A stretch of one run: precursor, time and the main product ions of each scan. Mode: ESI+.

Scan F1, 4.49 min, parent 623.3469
171.147,"318"
199.143,"999"
200.148,"179"
227.099,"149"
229.151,"148"
230.112,"170"
298.211,"319"
299.219,"88"
344.181,"271"
359.163,"113"
474.745,"613"
475.244,"336"
475.742,"134"
524.777,"98"

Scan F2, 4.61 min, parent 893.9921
227.096,"240"
230.113,"400"
344.180,"980"
345.180,"292"
360.190,"999"
466.233,"238"
472.239,"219"
583.331,"300"
739.425,"275"
820.492,"328"
838.502,"609"
839.505,"248"
840.508,"209"
893.998,"190"

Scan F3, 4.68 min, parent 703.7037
116.068,"161"
200.133,"436"
201.135,"160"
211.139,"192"
228.129,"301"
229.112,"145"
229.144,"196"
245.107,"999"
418.225,"145"
425.202,"366"
474.736,"204"
583.312,"189"
584.311,"160"
638.330,"200"

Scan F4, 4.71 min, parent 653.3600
116.069,"212"
183.107,"226"
199.117,"234"
200.134,"423"
229.145,"317"
230.105,"238"
244.123,"999"
245.107,"368"
342.176,"252"
368.698,"252"
455.258,"210"
472.281,"210"
583.308,"498"
584.306,"232"

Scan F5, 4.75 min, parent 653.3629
86.094,"160"
173.122,"212"
200.133,"376"
201.134,"262"
228.130,"196"
239.169,"214"
244.124,"999"
245.109,"677"
342.174,"274"
427.244,"168"
455.250,"304"
472.277,"248"
583.309,"340"
584.312,"184"

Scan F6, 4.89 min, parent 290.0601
84.891,"182"
131.002,"162"
159.024,"175"
159.066,"279"
179.059,"434"
181.074,"372"
207.052,"999"
219.021,"281"
225.070,"337"
237.032,"330"
253.043,"454"
255.042,"425"
270.183,"190"
288.193,"241"

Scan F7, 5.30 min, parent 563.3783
174.941,"129"
199.156,"120"
214.006,"127"
243.166,"117"
250.091,"113"
297.003,"126"
303.084,"126"
311.201,"111"
338.136,"115"
402.158,"118"
426.130,"167"
426.183,"124"
497.174,"144"
563.377,"999"

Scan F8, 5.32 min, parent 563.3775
131.000,"112"
133.044,"135"
232.131,"141"
233.068,"133"
285.257,"125"
296.092,"125"
302.046,"104"
313.936,"120"
316.965,"116"
339.006,"110"
351.007,"110"
416.204,"143"
553.424,"112"
563.380,"999"

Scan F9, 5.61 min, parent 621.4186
164.974,"135"
200.156,"112"
277.050,"107"
293.177,"120"
301.139,"109"
318.918,"103"
328.914,"105"
414.211,"107"
418.864,"105"
452.891,"109"
483.912,"101"
539.995,"123"
619.333,"103"
621.417,"999"

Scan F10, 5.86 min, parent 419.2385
131.002,"147"
136.102,"142"
143.010,"150"
144.065,"197"
147.068,"216"
152.091,"191"
167.033,"134"
176.076,"156"
210.117,"139"
233.043,"150"
277.179,"139"
315.268,"177"
417.251,"175"
419.238,"999"

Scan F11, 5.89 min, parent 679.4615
131.000,"107"
169.018,"107"
183.149,"102"
236.119,"102"
279.075,"104"
354.845,"113"
373.048,"113"
452.815,"102"
457.876,"113"
460.265,"120"
487.031,"113"
532.000,"107"
617.242,"124"
679.459,"999"

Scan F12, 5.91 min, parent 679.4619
118.910,"93"
149.006,"102"
164.100,"150"
302.001,"129"
399.793,"92"
422.048,"116"
437.184,"92"
445.975,"92"
530.946,"129"
549.013,"97"
582.386,"97"
642.038,"104"
655.130,"129"
679.459,"999"

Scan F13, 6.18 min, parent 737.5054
261.163,"194"
292.232,"121"
321.204,"123"
348.953,"156"
392.036,"150"
394.046,"147"
437.191,"361"
440.855,"139"
478.543,"165"
543.150,"128"
641.126,"123"
650.456,"163"
712.365,"134"
737.502,"999"

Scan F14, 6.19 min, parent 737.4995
117.089,"89"
177.111,"123"
192.072,"87"
308.932,"92"
386.053,"113"
432.960,"85"
437.194,"480"
438.202,"113"
451.103,"127"
455.212,"86"
469.131,"90"
512.871,"85"
609.787,"93"
737.503,"999"

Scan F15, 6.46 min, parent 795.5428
89.061,"112"
117.090,"106"
131.013,"130"
137.092,"98"
151.007,"128"
245.873,"96"
246.104,"128"
338.000,"92"
428.196,"98"
451.014,"105"
457.242,"98"
547.988,"94"
659.017,"90"
795.544,"999"

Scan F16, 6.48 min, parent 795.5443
84.080,"114"
202.101,"97"
221.137,"112"
235.169,"84"
443.220,"87"
483.259,"107"
484.025,"109"
515.991,"115"
533.931,"102"
578.873,"84"
605.581,"90"
610.149,"110"
683.600,"87"
795.542,"999"

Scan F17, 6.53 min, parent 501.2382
153.089,"105"
202.138,"113"
313.116,"120"
317.142,"333"
318.145,"102"
327.985,"102"
334.970,"117"
335.151,"999"
336.150,"138"
353.166,"683"
354.174,"238"
409.190,"399"
410.197,"325"
433.040,"98"

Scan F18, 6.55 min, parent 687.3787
136.077,"33"
317.143,"82"
323.161,"34"
335.152,"192"
336.150,"46"
337.153,"44"
353.166,"235"
354.164,"102"
408.228,"39"
409.191,"999"
410.192,"165"
411.195,"44"
595.335,"116"
596.336,"56"

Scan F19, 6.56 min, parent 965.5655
337.273,"49"
409.028,"54"
409.190,"999"
409.239,"71"
410.195,"330"
410.242,"80"
411.201,"71"
414.765,"46"
595.330,"103"
596.331,"106"
684.371,"43"
687.377,"83"
691.258,"48"
929.478,"51"

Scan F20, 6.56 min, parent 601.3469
175.028,"96"
179.213,"85"
270.717,"90"
278.133,"90"
298.113,"98"
307.157,"101"
321.019,"85"
321.173,"107"
323.158,"999"
324.163,"137"
340.402,"85"
359.240,"99"
369.662,"94"
417.060,"102"

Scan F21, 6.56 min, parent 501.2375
121.035,"162"
123.995,"146"
208.102,"171"
237.149,"162"
301.175,"138"
306.690,"151"
317.144,"624"
318.145,"213"
335.155,"999"
336.155,"293"
353.163,"804"
354.163,"226"
401.138,"153"
409.190,"948"

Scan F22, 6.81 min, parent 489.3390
95.010,"140"
149.008,"144"
219.131,"133"
228.977,"147"
269.025,"137"
285.982,"224"
288.921,"128"
326.042,"156"
341.254,"156"
362.011,"133"
380.810,"130"
445.321,"156"
481.213,"133"
489.337,"999"

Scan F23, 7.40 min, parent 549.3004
59.994,"62"
104.995,"122"
149.018,"89"
171.078,"57"
174.024,"58"
215.110,"62"
218.078,"58"
233.108,"259"
233.150,"56"
235.114,"65"
379.170,"999"
380.172,"259"
526.301,"57"
549.299,"173"

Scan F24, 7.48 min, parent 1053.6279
140.071,"114"
255.034,"80"
379.163,"87"
406.927,"118"
455.297,"102"
489.366,"99"
549.299,"999"
550.299,"406"
550.399,"83"
551.312,"121"
552.310,"80"
571.255,"80"
581.238,"88"
649.356,"83"

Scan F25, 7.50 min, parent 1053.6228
162.046,"73"
278.152,"93"
344.178,"81"
455.301,"123"
539.786,"77"
543.292,"101"
549.298,"999"
549.386,"66"
550.303,"230"
551.306,"152"
554.245,"76"
835.247,"66"
841.013,"66"
866.366,"72"

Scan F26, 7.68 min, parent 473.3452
95.088,"160"
121.103,"112"
133.035,"160"
149.062,"143"
167.106,"136"
176.060,"116"
199.024,"156"
233.126,"99"
247.942,"145"
282.029,"97"
302.136,"108"
320.393,"105"
431.279,"121"
473.342,"999"

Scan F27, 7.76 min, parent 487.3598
138.059,"120"
173.079,"135"
175.033,"143"
177.086,"107"
198.072,"148"
227.083,"114"
245.079,"124"
298.821,"126"
298.927,"116"
338.951,"114"
410.163,"152"
415.681,"124"
478.113,"135"
487.361,"999"

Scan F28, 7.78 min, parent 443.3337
56.968,"128"
81.067,"114"
95.084,"128"
115.040,"128"
129.116,"112"
166.982,"118"
167.095,"114"
283.259,"110"
305.018,"112"
335.195,"124"
340.318,"140"
365.013,"114"
385.362,"116"
443.336,"999"

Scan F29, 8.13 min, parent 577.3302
115.076,"139"
117.090,"135"
131.048,"135"
149.024,"133"
179.027,"133"
215.095,"165"
244.980,"167"
379.171,"999"
380.173,"220"
407.200,"705"
408.208,"216"
487.307,"150"
516.328,"133"
575.399,"146"

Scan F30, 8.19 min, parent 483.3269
133.060,"134"
140.070,"127"
150.058,"153"
193.095,"172"
213.081,"115"
220.179,"117"
226.041,"157"
240.063,"138"
267.160,"119"
295.184,"231"
305.149,"121"
323.295,"125"
481.308,"119"
483.327,"999"

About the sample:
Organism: Pseudomonas aeruginosa
Mass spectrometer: maXis
Preparation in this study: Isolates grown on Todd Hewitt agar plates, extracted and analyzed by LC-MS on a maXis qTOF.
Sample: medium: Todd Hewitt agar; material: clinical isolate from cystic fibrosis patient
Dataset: CF Strains Todd Hewitt Agar
Repository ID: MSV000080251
